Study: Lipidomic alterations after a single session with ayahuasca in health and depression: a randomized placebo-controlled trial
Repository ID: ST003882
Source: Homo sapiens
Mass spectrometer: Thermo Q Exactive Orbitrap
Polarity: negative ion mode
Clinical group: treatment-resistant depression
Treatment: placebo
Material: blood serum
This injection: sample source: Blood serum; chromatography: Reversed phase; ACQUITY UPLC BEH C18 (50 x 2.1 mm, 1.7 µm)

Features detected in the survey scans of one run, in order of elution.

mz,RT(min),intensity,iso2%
369.128,12.99,3.6e5,-
337.142,12.99,3.5e5,-
293.080,12.99,2.8e5,-
465.226,12.99,1.9e5,-
297.170,12.99,1.8e5,-
399.275,12.99,1.5e5,-
484.312,13.00,4.1e5,-
173.886,13.00,3.4e5,-
519.149,13.00,2.9e5,-
200.905,13.00,2.3e5,-
411.162,13.00,2.2e5,-
144.870,13.00,2.2e5,-
286.969,13.00,1.9e5,-
367.134,13.00,1.8e5,-
487.290,13.00,1.5e5,-
230.915,13.01,2.5e5,-
684.598,13.01,2.4e5,-
253.144,13.01,2.2e5,-
437.195,13.03,2.6e5,-
323.126,13.03,2.5e5,-
146.867,13.03,2.1e5,-
112.077,13.03,1.9e5,-
385.139,13.03,1.8e5,-
415.174,13.03,1.8e5,-
445.208,13.03,1.7e5,-
473.239,13.03,1.5e5,-
222.952,13.04,4.1e5,-
307.095,13.04,3.6e5,-
173.004,13.04,3.3e5,-
541.323,13.04,3.1e5,-
509.252,13.04,2.7e5,-
321.111,13.04,2.6e5,-
311.150,13.04,2.3e5,-
489.270,13.04,2.2e5,-
253.108,13.04,1.9e5,-
401.254,13.04,1.9e5,-
355.176,13.04,1.8e5,-
214.153,13.04,1.6e5,-
439.210,13.05,2.6e5,-
478.229,13.05,2.5e5,-
421.163,13.05,1.9e5,-
297.111,13.05,1.3e5,-
197.930,13.06,4.0e5,-
461.239,13.06,2.2e5,-
391.153,13.06,1.9e5,-
166.087,13.06,1.5e5,-
145.087,13.07,2.1e5,-
171.066,13.08,3.1e5,-
259.082,13.08,3.0e5,-
742.539,13.08,2.3e5,-
203.092,13.08,2.3e5,-
283.118,13.08,2.3e5,-
243.196,13.08,1.9e5,-
311.259,13.08,1.9e5,-
489.248,13.10,3.4e5,-
516.301,13.10,2.5e5,-
387.166,13.10,2.1e5,-
299.113,13.10,2.0e5,-
367.261,13.10,1.9e5,-
397.332,13.10,1.7e5,-
480.246,13.10,1.7e5,-
459.326,13.10,1.5e5,-
427.234,13.11,1.6e5,-
131.071,13.11,1.6e5,-
380.032,13.12,3.8e5,-
139.076,13.12,1.8e5,-
116.929,13.13,4.2e5,-
204.994,13.13,3.8e5,-
433.208,13.13,3.2e5,-
491.245,13.13,2.4e5,-
429.249,13.13,2.3e5,-
112.077,13.13,2.0e5,-
269.103,13.13,2.0e5,-
433.244,13.13,1.9e5,-
531.283,13.13,1.8e5,-
100.934,13.14,3.9e5,-
209.067,13.14,3.6e5,-
414.923,13.14,3.3e5,-
323.021,13.14,3.0e5,-
593.277,13.14,2.7e5,-
250.917,13.14,2.3e5,-
445.257,13.14,2.2e5,-
399.238,13.14,2.1e5,-
494.224,13.14,1.7e5,-
159.976,13.16,2.6e5,-
361.042,13.16,1.7e5,-
365.956,13.17,2.9e5,-
388.029,13.17,2.4e5,-
457.244,13.17,2.2e5,-
420.940,13.17,2.0e5,-
325.142,13.17,1.9e5,-
144.111,13.17,1.7e5,-
125.043,13.18,3.5e5,-
187.061,13.18,2.8e5,-
561.327,13.18,1.8e5,-
359.939,13.19,3.9e5,-
332.920,13.19,3.6e5,-
389.076,13.19,3.3e5,-
307.998,13.19,3.2e5,-
225.994,13.19,3.0e5,-
338.937,13.19,2.8e5,-
357.968,13.19,2.5e5,-
127.040,13.19,2.4e5,-
277.936,13.19,2.3e5,-
257.212,13.19,2.1e5,-
937.896,13.19,1.8e5,-
286.003,13.20,3.3e5,-
602.974,13.20,3.3e5,-
364.979,13.20,2.2e5,-
146.054,13.20,2.1e5,-
523.945,13.20,2.1e5,-
742.538,13.20,2.0e5,-
459.224,13.20,1.9e5,-
385.187,13.20,1.8e5,-
441.942,13.21,3.0e5,-
231.124,13.21,2.3e5,-
401.181,13.21,2.1e5,-
592.281,13.21,1.9e5,-
615.323,13.23,4.1e5,-
778.587,13.23,2.7e5,-
443.045,13.23,2.3e5,-
150.002,13.23,2.1e5,-
431.030,13.23,2.1e5,-
487.290,13.23,1.9e5,-
127.996,13.23,1.7e5,-
444.985,13.24,4.1e5,-
334.917,13.24,2.9e5,-
183.033,13.24,2.3e5,-
547.311,13.24,2.2e5,-
194.989,13.24,2.2e5,-
443.228,13.24,1.6e5,-
203.009,13.25,3.3e5,-
241.071,13.25,2.7e5,-
496.926,13.25,2.7e5,-
140.972,13.25,2.5e5,-
551.032,13.25,2.5e5,-
385.043,13.25,2.2e5,-
287.045,13.26,3.9e5,-
709.021,13.26,3.8e5,-
750.544,13.26,3.7e5,-
150.056,13.26,2.7e5,-
225.038,13.26,2.4e5,-
255.087,13.26,2.4e5,-
241.057,13.26,2.3e5,-
340.987,13.26,2.2e5,-
819.595,13.26,2.1e5,-
275.965,13.26,2.1e5,-
216.986,13.26,2.0e5,-
287.150,13.26,1.9e5,-
361.042,13.26,1.9e5,-
457.281,13.26,1.9e5,-
378.059,13.26,1.8e5,-
274.971,13.27,3.7e5,-
358.946,13.27,3.0e5,-
159.103,13.27,2.7e5,-
314.928,13.27,2.5e5,-
210.932,13.27,2.5e5,-
242.028,13.27,2.4e5,-
429.249,13.27,2.4e5,-
327.145,13.27,2.3e5,-
297.008,13.27,2.1e5,-
376.196,13.27,1.8e5,-
440.950,13.27,1.7e5,-
547.990,13.29,3.9e5,-
208.935,13.29,3.6e5,-
250.981,13.29,2.9e5,-
371.171,13.29,2.6e5,-
412.950,13.29,2.4e5,-
522.968,13.29,2.3e5,-
396.931,13.29,2.2e5,-
376.954,13.30,3.2e5,-
315.040,13.30,2.5e5,-
369.968,13.30,1.9e5,-
300.081,13.31,4.4e5,-
402.998,13.31,2.8e5,-
303.040,13.31,2.6e5,-
417.249,13.31,2.4e5,-
116.921,13.31,2.4e5,-
251.054,13.31,2.4e5,-
341.196,13.31,2.1e5,-
523.331,13.31,1.8e5,-
325.238,13.31,1.6e5,-
240.059,13.31,1.6e5,-
546.019,13.32,3.4e5,-
199.061,13.32,2.8e5,-
220.981,13.32,2.7e5,-
122.061,13.32,2.6e5,-
153.092,13.32,2.6e5,-
140.973,13.32,2.5e5,-
145.087,13.32,2.4e5,-
489.248,13.32,2.3e5,-
389.218,13.32,2.1e5,-
209.004,13.33,4.0e5,-
656.967,13.33,3.8e5,-
169.051,13.33,3.8e5,-
383.014,13.33,3.5e5,-
129.976,13.33,3.4e5,-
479.323,13.33,3.0e5,-
678.958,13.33,2.8e5,-
352.978,13.33,2.7e5,-
516.935,13.33,2.6e5,-
303.181,13.33,2.5e5,-
623.975,13.33,2.4e5,-
506.955,13.33,2.3e5,-
196.951,13.33,2.2e5,-
381.337,13.33,2.0e5,-
424.952,13.35,3.8e5,-
492.961,13.35,3.6e5,-
135.045,13.35,2.3e5,-
203.093,13.35,1.7e5,-
483.001,13.36,4.1e5,-
418.969,13.36,2.6e5,-
101.061,13.36,2.4e5,-
257.052,13.36,1.9e5,-
418.935,13.36,1.8e5,-
206.980,13.37,3.6e5,-
613.002,13.37,3.3e5,-
125.061,13.37,2.8e5,-
738.965,13.37,2.5e5,-
433.019,13.37,2.3e5,-
180.940,13.37,1.9e5,-
688.988,13.38,3.9e5,-
342.949,13.38,3.5e5,-
213.077,13.38,3.1e5,-
189.007,13.38,2.5e5,-
832.912,13.38,2.5e5,-
328.884,13.38,2.4e5,-
183.033,13.38,2.3e5,-
270.975,13.38,1.9e5,-
529.038,13.38,1.8e5,-
260.946,13.39,3.2e5,-
498.966,13.39,3.1e5,-
197.963,13.39,2.9e5,-
576.946,13.39,2.7e5,-
754.937,13.41,4.3e5,-
416.974,13.41,3.8e5,-
510.918,13.41,3.8e5,-
519.031,13.41,3.6e5,-
401.999,13.41,3.1e5,-
500.939,13.41,2.4e5,-
452.940,13.41,2.2e5,-
516.951,13.41,2.1e5,-
509.005,13.42,4.0e5,-
580.969,13.42,3.9e5,-
301.002,13.42,3.4e5,-
575.953,13.42,3.0e5,-
462.969,13.42,3.0e5,-
188.972,13.42,2.9e5,-
351.016,13.42,2.7e5,-
510.966,13.42,1.9e5,-
159.015,13.42,1.6e5,-
427.002,13.43,4.4e5,-
776.615,13.43,4.1e5,-
385.002,13.43,3.3e5,-
750.907,13.43,3.0e5,-
785.007,13.43,2.6e5,-
535.956,13.43,2.5e5,-
301.129,13.43,2.4e5,-
351.951,13.43,2.3e5,-
334.917,13.43,2.1e5,-
259.155,13.43,1.9e5,-
395.982,13.43,1.9e5,-
313.129,13.43,1.8e5,-
470.283,13.43,1.7e5,-
376.987,13.44,4.1e5,-
732.944,13.44,4.0e5,-
204.026,13.44,3.9e5,-
141.011,13.44,3.3e5,-
590.938,13.44,3.1e5,-
264.160,13.44,2.9e5,-
507.043,13.44,2.3e5,-
260.981,13.44,2.2e5,-
423.179,13.44,2.1e5,-
255.949,13.44,1.8e5,-
738.959,13.45,4.1e5,-
434.948,13.45,3.8e5,-
213.016,13.45,3.1e5,-
276.931,13.45,2.9e5,-
508.239,13.45,2.8e5,-
380.005,13.45,2.7e5,-
830.920,13.45,2.6e5,-
617.958,13.45,2.6e5,-
584.991,13.45,2.5e5,-
461.006,13.45,2.4e5,-
450.198,13.45,2.2e5,-
912.921,13.45,2.2e5,-
610.995,13.47,3.8e5,-
366.033,13.47,3.7e5,-
542.991,13.47,3.7e5,-
502.988,13.47,3.3e5,-
657.958,13.47,3.1e5,-
691.973,13.47,3.0e5,-
425.040,13.47,2.9e5,-
194.928,13.47,2.5e5,-
174.955,13.47,1.9e5,-
336.966,13.48,3.8e5,-
508.937,13.48,2.6e5,-
763.012,13.48,2.6e5,-
552.266,13.48,2.4e5,-
387.166,13.48,2.2e5,-
411.179,13.48,1.9e5,-
461.275,13.48,1.8e5,-
377.989,13.48,1.7e5,-
407.184,13.48,1.5e5,-
189.979,13.49,4.2e5,-
157.035,13.49,3.4e5,-
367.152,13.49,2.5e5,-
226.145,13.49,1.9e5,-
363.007,13.50,4.4e5,-
687.026,13.50,2.5e5,-
583.029,13.50,2.5e5,-
299.024,13.50,2.3e5,-
379.988,13.50,2.1e5,-
401.218,13.50,2.1e5,-
630.958,13.50,2.0e5,-
467.205,13.50,1.9e5,-
461.239,13.50,1.9e5,-
494.224,13.50,1.8e5,-
536.974,13.51,4.4e5,-
451.210,13.51,3.0e5,-
421.051,13.51,2.4e5,-
256.946,13.51,1.8e5,-
491.247,13.51,1.4e5,-
219.999,13.53,3.2e5,-
419.229,13.53,2.8e5,-
475.254,13.53,2.6e5,-
357.192,13.53,2.5e5,-
313.165,13.53,2.4e5,-
636.974,13.53,2.3e5,-
371.207,13.53,2.1e5,-
173.045,13.53,1.5e5,-
188.005,13.53,1.5e5,-
399.239,13.53,1.4e5,-
618.977,13.54,4.0e5,-
403.197,13.54,2.9e5,-
687.571,13.54,2.7e5,-
473.275,13.54,2.7e5,-
327.181,13.54,2.2e5,-
433.244,13.54,1.8e5,-
382.982,13.54,1.7e5,-
227.129,13.54,1.6e5,-
431.265,13.54,1.3e5,-
150.989,13.54,1.1e5,-
234.976,13.55,4.2e5,-
531.317,13.55,2.5e5,-
197.963,13.55,2.2e5,-
515.323,13.55,2.2e5,-
429.249,13.55,2.0e5,-
140.972,13.55,1.9e5,-
449.097,13.55,1.9e5,-
517.302,13.55,1.6e5,-
279.233,13.55,1.4e5,-
271.228,13.55,1.3e5,-
443.228,13.55,1.2e5,-
459.260,13.56,2.6e5,-
275.150,13.56,2.3e5,-
489.270,13.56,2.3e5,-
371.171,13.56,1.8e5,-
503.286,13.56,1.8e5,-
509.252,13.56,1.6e5,-
264.946,13.57,3.7e5,-
216.983,13.57,2.3e5,-
317.197,13.57,2.1e5,-
405.213,13.59,2.0e5,-
594.312,13.59,1.5e5,-
171.066,13.59,1.4e5,-
216.986,13.60,3.4e5,-
201.018,13.60,1.7e5,-
361.187,13.60,1.6e5,-
375.166,13.60,1.6e5,-
113.061,13.60,1.5e5,-
357.156,13.61,1.7e5,-
273.098,13.61,1.5e5,-
315.181,13.61,1.4e5,-
422.935,13.61,1.3e5,-
415.197,13.61,1.3e5,-
117.056,13.62,1.9e5,-
343.176,13.62,1.7e5,-
427.233,13.62,1.3e5,-
139.076,13.62,1.2e5,-
243.160,13.64,1.8e5,-
172.106,13.64,9.9e4,-
215.129,13.65,2.5e5,-
403.233,13.65,1.5e5,-
127.996,13.65,1.1e5,-
467.287,13.65,1.0e5,-
125.900,13.66,2.9e5,-
524.023,13.66,1.8e5,-
457.244,13.66,1.8e5,-
225.113,13.66,1.6e5,-
327.145,13.66,1.2e5,-
289.129,13.66,9.0e4,-
445.208,13.66,9.0e4,-
137.036,13.66,7.8e4,-
636.975,13.67,1.6e5,-
409.163,13.67,1.4e5,-
371.171,13.67,1.0e5,-
216.916,13.68,3.6e5,-
213.016,13.68,1.0e5,-
275.150,13.68,9.2e4,-
